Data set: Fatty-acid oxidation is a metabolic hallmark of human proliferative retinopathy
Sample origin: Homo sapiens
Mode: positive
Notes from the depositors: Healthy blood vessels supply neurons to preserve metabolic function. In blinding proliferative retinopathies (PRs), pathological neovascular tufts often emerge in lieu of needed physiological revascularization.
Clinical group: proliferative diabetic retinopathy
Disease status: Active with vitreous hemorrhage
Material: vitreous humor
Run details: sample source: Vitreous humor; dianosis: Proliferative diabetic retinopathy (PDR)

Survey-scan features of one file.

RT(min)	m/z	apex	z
6.39	100.050	1.7e6	-
6.39	159.969	1.7e6	-
6.39	180.990	1.4e6	-
6.39	154.990	1.1e6	-
6.39	139.988	8.7e5	-
6.39	139.963	8.3e5	-
6.39	172.956	4.5e5	-
6.40	141.000	9.7e5	-
6.41	126.066	2.7e5	-
6.42	171.149	1.7e6	-
6.42	118.065	8.3e5	-
6.43	199.094	2.4e5	-
6.43	221.076	2.0e5	-
6.43	159.030	1.9e5	-
6.43	101.048	1.2e5	-
6.43	217.107	6.8e5	-
6.43	261.016	4.7e5	1
6.43	142.123	3.5e5	-
6.43	311.175	3.2e5	1
6.43	274.180	3.1e5	1
6.43	202.999	1.6e5	-
6.43	116.107	1.5e5	-
6.45	373.160	5.9e5	-
6.45	364.121	2.1e5	1
6.45	245.074	1.7e5	-
6.45	423.064	1.3e5	-
6.46	101.071	1.5e6	-
6.47	645.466	1.5e5	1
6.48	406.164	2.8e5	1
6.49	110.020	1.7e6	-
6.49	113.964	1.7e6	-
6.49	159.969	1.5e6	-
6.49	98.512	1.4e6	-
6.49	180.990	1.0e6	-
6.49	154.990	8.6e5	-
6.49	114.091	7.6e5	-
6.49	139.963	7.0e5	-
6.49	97.969	6.8e5	-
6.49	163.601	3.5e5	2
6.49	105.037	1.4e5	-
6.49	214.095	1.1e5	-
6.50	217.107	6.5e5	-
6.50	285.290	1.9e5	1
6.50	245.063	1.9e5	-
6.50	326.189	1.7e5	-
6.50	114.066	1.5e6	-
6.50	83.060	7.9e5	-
6.50	385.379	6.0e5	1
6.50	164.107	2.4e5	-
6.50	440.139	1.2e5	-
6.51	136.048	1.8e6	-
6.51	227.175	6.0e5	2
6.51	268.090	5.0e5	1
6.51	246.108	3.1e5	1
6.52	115.069	1.3e6	-
6.52	130.159	8.0e5	-
6.52	135.003	5.9e5	-
6.52	475.325	2.7e5	1
6.52	120.065	2.7e5	-
6.53	138.091	2.8e5	-
6.53	160.133	2.0e5	-
6.53	90.977	1.2e5	-
6.54	100.112	4.6e5	-
6.55	86.071	1.3e6	-
6.55	217.014	3.3e5	-
6.55	189.098	1.9e5	-
6.55	158.961	1.6e5	-
6.55	476.306	1.4e5	-
6.55	219.013	1.4e5	-
6.57	200.972	2.2e5	-
6.57	114.660	6.9e5	-
6.57	113.476	6.0e5	-
6.57	307.066	4.2e5	-
6.57	158.117	2.7e5	-
6.57	158.030	2.6e5	-
6.57	112.050	2.0e5	-
6.57	99.042	1.2e5	-
6.58	228.122	1.3e6	-
6.58	137.045	1.2e6	-
6.58	177.075	7.5e5	-
6.58	250.104	6.5e5	-
6.58	152.022	5.6e5	-
6.58	194.007	3.9e5	-
6.59	271.089	2.7e5	-
6.60	113.059	1.6e5	-
6.60	72.044	1.3e5	-
6.61	160.023	2.4e5	-
6.61	159.092	2.4e5	-
6.62	128.082	2.9e5	-
6.62	357.347	2.5e5	-
6.63	249.061	9.0e5	-
6.63	171.096	4.3e5	-
6.63	125.090	1.6e5	-
6.63	305.157	1.3e5	-
6.64	217.107	5.3e5	-
6.64	136.112	2.2e5	-
6.64	794.605	2.1e5	1
6.64	249.185	1.8e5	-
6.64	170.027	1.7e5	-
6.64	782.569	1.6e6	1
